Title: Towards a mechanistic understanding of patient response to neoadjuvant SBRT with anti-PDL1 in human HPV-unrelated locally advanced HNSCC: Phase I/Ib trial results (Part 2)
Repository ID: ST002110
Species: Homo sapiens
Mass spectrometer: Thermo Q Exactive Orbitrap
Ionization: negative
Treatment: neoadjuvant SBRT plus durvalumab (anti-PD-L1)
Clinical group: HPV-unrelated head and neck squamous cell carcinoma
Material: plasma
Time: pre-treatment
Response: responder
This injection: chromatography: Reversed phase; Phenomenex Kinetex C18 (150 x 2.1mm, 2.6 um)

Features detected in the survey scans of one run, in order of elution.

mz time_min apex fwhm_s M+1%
147.995 0.65 1.6e5 1 -
378.976 0.65 1.5e5 1 -
137.034 0.65 1.0e5 5 -
364.978 0.66 1.7e5 1 -
296.953 0.66 1.6e5 1 -
172.022 0.66 1.5e5 2 -
336.947 0.66 1.5e5 2 -
432.966 0.66 1.2e5 1 -
402.938 0.66 1.2e5 2 -
183.015 0.66 1.1e5 2 -
271.007 0.66 8.1e4 1 -
298.950 0.66 6.3e4 1 -
512.972 0.66 1.7e5 2 -
125.023 0.66 1.6e5 2 -
235.008 0.66 1.6e5 1 -
175.024 0.66 1.6e5 1 -
298.114 0.66 1.6e5 1 -
249.024 0.66 1.5e5 1 -
325.125 0.66 1.5e5 2 -
320.034 0.66 1.4e5 2 -
268.104 0.66 1.4e5 1 -
277.033 0.66 1.2e5 1 -
446.943 0.66 1.2e5 2 -
99.007 0.66 1.1e5 1 -
350.924 0.66 1.0e5 4 -
306.018 0.66 1.0e5 1 -
295.052 0.66 9.9e4 2 -
309.068 0.66 9.8e4 1 -
350.945 0.66 6.8e4 1 -
160.061 0.66 4.7e4 1 -
261.059 0.67 1.5e5 1 -
210.007 0.67 1.4e5 5 -
285.989 0.67 1.3e5 4 -
293.049 0.67 1.2e5 2 -
403.083 0.67 9.3e4 1 -
151.060 0.67 8.3e4 1 -
701.023 0.67 7.4e4 4 -
633.035 0.67 6.7e4 4 -
678.936 0.67 3.8e4 4 -
346.048 0.67 1.7e5 1 -
142.050 0.67 1.5e5 2 -
120.011 0.67 1.4e5 2 -
222.049 0.67 9.3e4 3 -
236.065 0.67 9.0e4 2 -
596.934 0.67 6.5e4 5 -
99.044 0.67 6.2e4 2 -
582.918 0.67 6.1e4 5 -
286.997 0.67 4.4e4 4 -
260.023 0.68 1.4e5 1 -
402.037 0.68 8.2e4 3 -
147.065 0.68 7.5e4 2 -
484.040 0.68 6.2e4 3 -
168.077 0.68 5.8e4 2 -
109.985 0.68 3.8e4 3 -
416.053 0.69 1.6e5 2 -
214.048 0.69 1.5e5 1 -
252.046 0.69 1.5e5 2 -
173.994 0.69 1.4e5 2 -
187.097 0.69 1.3e5 1 -
376.097 0.69 1.2e5 1 -
238.579 0.69 1.1e5 1 -
512.071 0.69 1.1e5 1 -
183.026 0.69 8.7e4 3 -
202.015 0.69 7.5e4 2 -
446.042 0.69 6.1e4 1 -
100.039 0.69 6.1e4 4 -
147.044 0.69 7.8e4 2 -
238.994 0.70 1.7e5 4 -
100.932 0.70 1.7e5 2 -
91.029 0.70 1.7e5 4 -
130.943 0.70 1.5e5 2 -
567.006 0.70 1.3e5 5 -
687.007 0.70 1.2e5 5 -
285.086 0.70 5.9e4 3 -
649.009 0.70 5.7e4 4 -
754.994 0.70 4.6e4 4 -
582.980 0.70 4.5e4 4 -
732.971 0.70 3.7e4 3 -
592.947 0.70 1.7e5 4 -
619.020 0.70 1.7e5 5 -
688.966 0.70 1.4e5 4 23
404.958 0.70 1.4e5 5 -
472.946 0.70 1.4e5 4 -
554.949 0.70 1.3e5 4 -
702.981 0.70 1.2e5 4 -
486.961 0.70 1.2e5 5 -
568.964 0.70 1.1e5 5 -
622.936 0.70 9.7e4 4 -
456.018 0.70 9.0e4 5 -
650.968 0.70 7.3e4 4 -
322.955 0.70 7.2e4 5 -
718.955 0.70 7.0e4 3 -
500.977 0.70 6.4e4 4 -
538.020 0.70 6.2e4 4 -
336.971 0.70 6.0e4 5 -
271.070 0.70 5.9e4 4 -
784.984 0.70 5.1e4 3 -
308.940 0.70 5.1e4 4 -
418.912 0.70 4.8e4 5 -
390.943 0.71 1.2e5 5 -
458.930 0.71 1.1e5 4 -
636.952 0.71 9.9e4 5 -
227.101 0.71 9.7e4 5 -
158.988 0.71 8.4e4 4 -
376.927 0.71 8.1e4 4 -
770.969 0.71 7.6e4 3 -
716.996 0.71 7.6e4 4 -
740.980 0.71 5.1e4 4 -
676.909 0.71 5.0e4 4 -
568.903 0.71 4.7e4 3 -
786.943 0.71 4.3e4 3 -
838.956 0.71 4.0e4 2 -
769.010 0.71 4.0e4 2 -
322.932 0.71 3.9e4 5 -
664.921 0.71 3.6e4 3 -
840.915 0.71 3.2e4 3 -
622.978 0.71 2.2e4 2 -
540.933 0.71 1.3e5 4 -
210.962 0.71 9.5e4 7 -
114.988 0.71 7.7e4 8 -
690.924 0.71 7.0e4 4 -
418.974 0.71 6.9e4 5 -
756.954 0.71 6.3e4 3 -
630.945 0.71 5.8e4 3 -
566.944 0.71 4.8e4 2 -
157.993 0.71 4.6e4 6 -
159.113 0.71 4.4e4 6 -
295.089 0.71 3.8e4 3 -
211.008 0.71 3.6e4 2 -
281.073 0.71 3.3e4 4 -
854.929 0.71 3.2e4 2 -
486.899 0.71 3.1e4 5 -
648.948 0.71 3.0e4 2 -
674.950 0.72 1.3e5 4 -
672.992 0.72 1.2e5 5 -
658.976 0.72 1.2e5 4 -
704.940 0.72 7.7e4 5 -
362.911 0.72 4.0e4 5 -
703.984 0.72 3.5e4 2 -
363.076 0.72 3.5e4 3 -
591.992 0.72 3.3e4 2 -
810.925 0.72 2.5e4 2 -
772.927 0.73 4.4e4 3 -
726.965 0.73 4.4e4 3 -
662.893 0.73 3.1e4 3 -
824.941 0.73 2.7e4 3 -
578.931 0.73 1.6e5 4 -
496.928 0.73 1.6e5 4 -
562.957 0.73 1.2e5 4 -
414.925 0.73 1.2e5 5 -
660.935 0.73 1.0e5 4 -
526.917 0.73 9.9e4 5 -
466.938 0.73 9.2e4 5 -
564.915 0.73 9.1e4 4 -
644.961 0.73 8.8e4 5 -
608.921 0.73 8.3e4 4 -
482.912 0.73 7.7e4 5 -
646.919 0.73 7.4e4 4 -
594.905 0.73 7.3e4 4 -
742.938 0.73 7.1e4 3 -
548.941 0.73 6.3e4 5 -
512.902 0.73 6.2e4 4 -
187.006 0.73 6.2e4 4 -
525.963 0.73 5.7e4 4 -
444.914 0.73 5.6e4 5 -
728.923 0.73 5.1e4 3 -
758.912 0.73 4.1e4 3 -
616.929 0.73 4.0e4 3 -
552.929 0.73 3.7e4 3 -
534.926 0.73 3.7e4 2 -
580.889 0.73 3.6e4 3 -
632.903 0.73 3.6e4 4 -
593.950 0.73 2.8e4 3 -
714.907 0.73 2.6e4 1 -
648.876 0.73 2.5e4 2 -
636.890 0.73 2.5e4 2 -
566.873 0.73 2.1e4 3 -
498.886 0.74 2.7e4 4 -
456.910 0.75 1.9e4 3 -
430.899 0.75 2.8e4 4 -
374.906 0.75 2.6e4 4 -
430.936 0.75 2.2e4 3 -
344.999 0.75 2.0e4 17 -
618.886 0.75 1.9e4 3 -
348.896 0.75 1.9e4 3 -
280.908 0.75 1.7e4 2 -
264.934 0.76 1.3e5 6 -
199.069 0.76 1.1e5 8 -
331.000 0.76 1.1e5 3 -
332.922 0.76 9.5e4 5 -
384.935 0.76 7.8e4 5 -
306.919 0.76 5.8e4 5 -
400.909 0.76 5.5e4 4 -
550.900 0.76 4.2e4 3 -
452.923 0.76 3.6e4 4 -
468.897 0.76 3.2e4 3 -
308.915 0.76 3.0e4 4 -
322.893 0.76 2.6e4 4 -
616.907 0.76 1.7e4 2 -
316.984 0.77 1.6e5 3 -
196.946 0.77 6.3e4 4 -
400.946 0.77 6.2e4 3 -
346.974 0.77 6.1e4 3 -
263.012 0.77 5.9e4 3 -
398.987 0.77 5.5e4 3 -
414.961 0.77 5.5e4 2 -
466.917 0.77 4.5e4 3 -
240.928 0.77 4.2e4 5 -
345.015 0.77 3.9e4 3 -
452.959 0.77 3.6e4 2 -
534.904 0.77 3.6e4 3 -
518.931 0.77 3.6e4 3 -
396.972 0.77 3.5e4 3 -
588.876 0.77 3.5e4 2 -
413.003 0.77 3.2e4 4 -
548.920 0.77 3.2e4 2 -
464.958 0.77 3.2e4 2 -
428.976 0.77 2.8e4 2 -
468.932 0.77 2.7e4 2 -
532.946 0.77 2.7e4 2 -
482.948 0.77 2.7e4 2 -
348.933 0.77 2.6e4 4 -
480.933 0.77 2.5e4 2 -
602.892 0.77 2.5e4 2 -
572.902 0.77 2.4e4 2 -
189.016 0.77 2.1e4 3 -
172.940 0.77 2.0e4 3 -
278.986 0.77 2.0e4 2 -
550.878 0.77 1.9e4 2 -
600.934 0.77 1.8e4 2 -
109.985 0.77 1.8e4 4 -
181.009 0.78 1.4e5 4 -
91.029 0.78 1.3e5 3 -
248.997 0.78 1.3e5 3 -
318.943 0.78 1.0e5 3 -
332.958 0.78 8.4e4 3 -
370.956 0.78 7.8e4 3 -
356.941 0.78 7.4e4 3 -
382.956 0.78 6.8e4 3 -
384.972 0.78 6.6e4 3 -
452.902 0.78 6.4e4 3 -
250.955 0.78 6.3e4 3 -
85.039 0.78 5.9e4 10 -
386.930 0.78 5.5e4 3 -
372.914 0.78 5.5e4 3 -
520.889 0.78 5.5e4 3 -
450.944 0.78 4.4e4 3 -
264.971 0.78 4.3e4 3 -
504.916 0.78 4.0e4 3 -
506.873 0.78 4.0e4 3 -
398.931 0.78 3.6e4 3 -
292.940 0.78 3.5e4 3 -
130.956 0.78 3.5e4 7 -
490.899 0.78 3.2e4 2 -
438.944 0.78 3.1e4 2 -
454.917 0.78 3.1e4 3 -
416.920 0.78 3.0e4 2 -
322.914 0.78 2.7e4 3 -
402.904 0.78 2.5e4 3 -
294.898 0.78 2.4e4 2 -
254.906 0.78 2.4e4 3 -
334.917 0.78 2.2e4 3 -
424.928 0.78 2.1e4 2 -
154.995 0.78 1.5e4 3 -
302.911 0.79 1.7e5 3 -
354.925 0.79 1.4e5 3 -
300.953 0.79 1.4e5 3 -
128.979 0.79 1.1e5 3 -
368.940 0.79 1.0e5 3 -
370.899 0.79 1.0e5 2 -
326.930 0.79 9.6e4 3 -
316.927 0.79 8.7e4 3 -
304.927 0.79 8.3e4 3 -
236.939 0.79 8.2e4 3 -
187.097 0.79 6.9e4 2 -
384.915 0.79 6.6e4 3 -
276.908 0.79 6.5e4 3 -
436.928 0.79 5.4e4 3 -
410.891 0.79 5.2e4 2 -
246.981 0.79 5.1e4 5 -
438.886 0.79 5.1e4 2 -
422.912 0.79 5.0e4 3 -
314.969 0.79 4.9e4 3 -
278.924 0.79 4.6e4 3 -
142.995 0.79 4.3e4 5 -
118.929 0.79 4.2e4 5 -
340.946 0.79 4.2e4 3 -
182.967 0.79 4.1e4 6 -
344.895 0.79 4.0e4 2 -
210.936 0.79 3.6e4 3 -
330.943 0.79 3.5e4 3 -
394.917 0.79 3.5e4 3 -
356.920 0.79 3.4e4 3 -
360.870 0.79 3.2e4 2 -
478.879 0.79 3.2e4 2 -
424.907 0.79 3.1e4 2 -
270.900 0.79 3.1e4 4 -
454.860 0.79 2.9e4 2 -
408.933 0.79 2.9e4 2 -
320.901 0.79 2.8e4 2 -
462.905 0.79 2.8e4 2 -
386.873 0.79 2.8e4 2 -
262.955 0.79 2.5e4 4 -
290.924 0.79 2.5e4 4 -
468.876 0.79 2.4e4 3 -
426.865 0.79 2.3e4 2 -
146.982 0.79 2.2e4 4 -
560.882 0.79 2.1e4 2 -
224.952 0.79 1.9e4 2 -
460.888 0.79 1.8e4 2 -
358.911 0.79 1.7e4 2 -
196.983 0.79 1.7e4 5 -
338.888 0.79 1.6e4 2 -
328.984 0.79 1.6e4 2 -
342.904 0.79 6.6e4 3 -
318.885 0.79 4.4e4 3 -
292.882 0.79 4.2e4 3 -
408.876 0.79 3.2e4 3 -
392.902 0.79 2.9e4 3 -
316.901 0.79 2.6e4 2 -
476.863 0.79 2.3e4 2 -
264.914 0.79 1.3e4 2 -
274.916 0.80 1.2e5 3 -
248.939 0.80 9.7e4 4 -
168.951 0.80 7.8e4 4 -
340.888 0.80 7.4e4 3 -
324.914 0.80 6.8e4 3 -
248.913 0.80 6.1e4 3 -
250.898 0.80 5.5e4 3 -
71.012 0.80 5.3e4 35 -
264.888 0.80 4.3e4 3 -
356.862 0.80 3.4e4 2 -
364.907 0.80 2.8e4 2 -
354.904 0.80 2.5e4 3 -
236.922 0.80 2.2e4 2 -
132.922 0.80 2.0e4 5 -
306.898 0.80 1.6e4 3 -
422.892 0.80 1.5e4 2 -
406.917 0.80 1.4e4 2 -
100.008 0.80 1.3e4 4 -
197.004 0.80 1.2e4 6 -
180.925 0.81 1.6e5 5 -
208.921 0.81 1.3e5 4 -
256.927 0.81 1.2e5 3 -
272.901 0.81 1.2e5 3 -
204.970 0.81 1.2e5 5 -
92.927 0.81 1.2e5 6 -
100.963 0.81 8.3e4 9 -
74.960 0.81 8.2e4 10 -
196.899 0.81 8.0e4 5 -
94.924 0.81 7.2e4 5 -
118.950 0.81 6.9e4 5 -
272.958 0.81 6.8e4 4 -
262.872 0.81 6.7e4 4 -
224.895 0.81 6.3e4 3 -
312.893 0.81 6.2e4 3 -
296.919 0.81 6.0e4 3 -
144.974 0.81 5.7e4 3 -
166.935 0.81 5.6e4 5 -
162.967 0.81 5.5e4 21 -
114.979 0.81 5.5e4 5 -
230.947 0.81 5.4e4 4 -
246.898 0.81 5.3e4 4 -
220.918 0.81 5.2e4 4 -
302.864 0.81 4.9e4 3 -
268.925 0.81 4.6e4 3 -
286.891 0.81 4.5e4 3 -
142.948 0.81 4.4e4 5 -
288.932 0.81 4.2e4 4 -
186.938 0.81 4.1e4 4 -
288.875 0.81 4.0e4 4 -
222.902 0.81 3.8e4 4 -
210.918 0.81 3.8e4 3 -
290.890 0.81 3.7e4 3 -
222.936 0.81 3.7e4 5 -
144.953 0.81 3.5e4 5 -
198.892 0.81 3.0e4 6 -
378.865 0.81 2.9e4 3 -
115.000 0.81 2.7e4 5 -
310.935 0.81 2.7e4 3 -
380.881 0.81 2.6e4 2 -
330.859 0.81 2.5e4 3 -
232.944 0.81 2.5e4 5 -
160.948 0.81 2.5e4 4 -
88.976 0.81 2.5e4 4 -
226.931 0.81 2.4e4 3 -
226.892 0.81 2.4e4 3 -
314.885 0.81 2.3e4 3 -
176.983 0.81 2.3e4 6 -
328.867 0.81 2.3e4 3 -
362.892 0.81 2.2e4 2 -
338.930 0.81 2.2e4 3 -
262.929 0.81 2.2e4 4 -
238.884 0.81 2.2e4 4 -
129.016 0.81 2.2e4 6 -
192.949 0.81 2.1e4 3 -
176.975 0.81 2.0e4 3 -
250.910 0.81 1.9e4 3 -
278.904 0.81 1.9e4 4 -
167.043 0.81 1.8e4 5 -
